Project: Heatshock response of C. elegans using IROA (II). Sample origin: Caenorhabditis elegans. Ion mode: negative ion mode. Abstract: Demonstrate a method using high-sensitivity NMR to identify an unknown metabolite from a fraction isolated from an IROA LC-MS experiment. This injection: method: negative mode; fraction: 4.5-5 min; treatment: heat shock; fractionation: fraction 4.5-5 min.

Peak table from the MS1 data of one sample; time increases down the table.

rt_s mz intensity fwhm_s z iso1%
531 449.1485 3.5e5 5 - -
531 329.2323 7.6e4 7 - -
531 156.0661 3.6e4 10 - -
531 126.0273 3.4e4 147 - -
531 339.1397 2.2e4 14 - -
533 186.0050 5.1e4 14 - -
534 221.0811 9.0e4 8 1 24
534 215.0506 8.7e4 7 - -
534 91.0126 4.1e4 25 - -
534 90.9928 3.6e4 32 - -
534 100.9052 2.0e4 12 - -
537 305.0806 2.6e4 6 - -
538 155.1072 2.9e4 10 - -
538 123.0448 2.1e4 66 - -
541 464.2766 2.8e4 53 - -
542 465.2799 2.9e4 43 - -
543 113.0025 6.6e5 20 - -
543 387.2851 1.6e5 5 - -
543 169.8768 5.1e4 10 - -
543 412.9652 3.5e4 5 - -
543 174.9347 2.7e4 23 - -
544 167.1072 2.5e4 25 - -
546 112.9819 1.2e5 23 - -
546 166.0503 5.6e4 6 - -
546 225.1125 5.5e4 174 - -
546 237.1527 2.6e4 42 - -
546 485.3470 2.4e4 36 - -
547 74.0238 3.6e5 206 - -
547 315.1803 8.9e4 5 - -
548 73.0204 8.3e4 186 - -
548 277.1434 5.7e4 5 - -
549 174.9481 7.1e4 32 - -
550 72.0170 6.5e4 181 - -
550 211.0870 3.2e4 6 - -
553 368.9753 5.0e5 5 - -
553 243.1592 2.3e5 6 - -
553 211.0353 7.2e4 5 - -
553 480.9522 6.8e4 5 - -
553 656.8833 2.1e4 20 - -
554 223.1331 2.1e4 26 - -
555 112.9989 1.2e5 29 - -
555 180.1323 2.2e4 22 - -
558 213.0550 6.9e4 5 - -
558 200.0924 2.1e4 7 - -
559 112.9726 9.3e4 5 - -
559 169.8768 5.1e4 13 - -
559 174.9308 3.4e4 22 - -
559 162.0484 2.0e4 7 - -
560 112.9818 1.4e5 20 - -
560 83.0251 3.1e4 250 - -
560 162.9820 2.7e4 73 - -
560 192.0959 2.3e4 123 - -
561 226.1157 2.2e4 10 - -
562 253.1436 2.4e5 5 - -
562 102.0465 3.1e4 171 - -
562 265.1564 3.0e4 5 - -
564 71.0136 2.1e5 220 - -
564 125.0240 1.3e5 227 - -
566 177.0915 7.9e4 7 - -
566 493.2750 3.1e4 19 - -
566 492.2717 2.6e4 18 - -
568 211.0353 1.0e5 7 - -
570 187.1333 8.0e4 8 - -
571 112.9818 1.4e5 32 - -
571 174.9483 6.2e4 49 - -
571 174.9485 4.9e4 64 - -
572 201.1490 1.5e5 25 1 14
573 269.1370 2.4e4 57 - -
574 309.1697 7.9e4 7 - -
574 131.0441 6.7e4 185 - -
576 180.1323 2.3e4 33 - -
577 112.9968 8.6e4 6 - -
577 91.0127 4.3e4 43 - -
577 313.2374 3.5e4 14 - -
577 139.0033 3.0e4 79 - -
577 113.0184 2.2e4 14 - -
577 255.1228 2.1e4 50 - -
577 287.1127 2.1e4 113 - -
577 255.1592 2.1e4 32 - -
578 174.9307 2.5e4 10 - -
578 114.0274 2.1e4 16 - -
578 226.1158 2.0e4 12 - -
579 197.0449 2.3e4 150 - -
579 205.0863 2.3e4 91 - -
579 112.9547 2.0e4 14 - -
580 174.9263 3.1e4 57 - -
582 112.9704 8.4e4 37 - -
582 329.2321 4.3e4 7 - -
582 146.0356 2.1e4 67 - -
582 186.0765 2.0e4 31 - -
583 199.1333 2.9e4 99 - -
584 112.9818 1.3e5 25 - -
584 180.0660 1.0e5 7 - -
584 257.0674 8.9e4 8 - -
584 241.1438 4.1e4 22 - -
585 392.9381 5.5e5 5 1 6
585 202.9511 2.3e5 6 - -
585 528.9121 1.7e5 6 - -
585 460.9253 1.6e5 8 - -
585 361.1621 1.3e5 5 - -
585 530.9088 6.8e4 6 - -
585 184.9836 5.8e4 5 - -
585 544.9684 5.7e4 6 - -
585 462.9220 5.5e4 8 - -
585 596.8998 4.3e4 6 - -
585 364.9433 3.8e4 7 - -
585 486.3192 3.5e4 40 - -
585 348.9485 2.1e4 6 - -
586 546.2794 7.1e4 35 - -
586 335.2217 7.0e4 5 - -
586 495.3498 4.2e4 27 - -
586 211.0354 3.7e4 10 - -
586 238.0713 3.6e4 9 - -
586 279.1591 3.0e4 8 - -
586 136.0148 2.2e4 29 - -
586 111.0312 2.1e4 71 - -
588 478.2924 5.6e5 37 - -
588 479.2956 5.2e5 37 1 51
588 500.3660 2.8e5 35 - -
588 499.3628 2.7e5 35 - -
588 498.3596 2.0e5 38 - -
588 501.3694 1.7e5 37 - -
588 497.3565 1.4e5 36 - -
588 251.1318 7.0e4 8 - -
588 547.2828 5.9e4 41 1 58
588 367.1709 4.3e4 6 - -
588 484.3126 3.7e4 31 - -
588 568.3531 3.6e4 30 - -
588 101.9811 3.0e4 116 - -
588 211.1333 2.8e4 14 - -
588 494.3457 2.6e4 27 - -
588 141.0301 2.5e4 99 - -
588 225.0760 2.2e4 90 - -
588 100.0126 2.1e4 30 - -
588 141.0916 2.1e4 31 - -
588 189.0766 2.0e4 66 - -
589 207.1383 1.3e5 8 - -
589 496.3533 8.4e4 31 - -
589 257.1749 4.2e4 11 - -
589 566.3466 3.2e4 43 - -
589 569.3566 2.4e4 41 - -
589 516.3214 2.2e4 14 - -
590 104.9943 1.4e5 8 - -
590 225.0510 2.3e4 13 - -
591 485.3158 3.9e4 38 - -
591 342.0779 3.6e4 6 - -
592 112.9817 1.4e5 32 - -
592 483.3089 3.5e4 45 - -
592 487.3224 3.0e4 44 - -
592 194.9880 2.1e4 26 - -
594 127.0033 4.4e4 145 - -
594 567.3498 3.0e4 41 - -
595 214.0503 3.1e5 5 - -
595 267.1592 1.0e5 4 - -
595 193.0863 6.8e4 7 - -
595 106.0413 6.6e4 17 - -
596 197.9625 1.6e5 177 - -
596 495.2904 4.9e4 6 - -
596 494.2875 4.2e4 8 - -
596 90.9929 3.4e4 34 - -
596 211.0605 2.0e4 12 - -
597 130.0408 3.5e4 190 - -
597 213.1489 3.0e4 135 - -
597 146.0356 2.3e4 36 - -
597 224.1003 2.1e4 10 - -
597 297.2424 2.0e4 119 - -
598 173.9256 5.3e4 111 - -
598 133.0598 2.3e4 160 - -
598 170.0454 2.3e4 58 - -
598 181.0709 2.3e4 29 - -
599 103.9768 2.3e4 38 - -
601 112.0064 2.0e5 128 - -
601 309.1697 1.6e5 6 - -
601 192.1104 1.1e5 41 - -
601 111.0453 3.3e4 211 - -
602 99.9263 4.3e4 129 - -
602 91.0148 3.4e4 37 - -
602 237.1124 2.3e4 122 - -
602 109.0295 2.1e4 85 - -
603 257.1386 2.2e4 51 - -
603 186.0051 2.0e4 14 - -
604 91.0077 2.6e4 14 - -
605 211.1332 3.5e4 11 - -
605 141.0917 2.0e4 21 - -
607 210.0764 4.7e5 5 - -
607 144.9913 8.8e4 8 - -
607 147.0390 3.9e4 159 - -
608 223.1332 4.6e4 5 - -
608 194.0816 4.1e4 5 - -
608 190.0152 3.6e4 7 - -
608 502.2843 2.4e4 8 - -
608 209.0812 2.2e4 123 - -
608 887.4801 2.1e4 12 - -
609 309.1698 1.8e5 5 - -
609 112.9740 1.3e5 5 - -
609 91.0128 5.5e4 16 - -
609 448.9662 5.0e4 11 - -
609 174.0014 4.3e4 139 - -
609 542.9523 3.6e4 10 - -
609 466.2926 3.1e4 19 - -
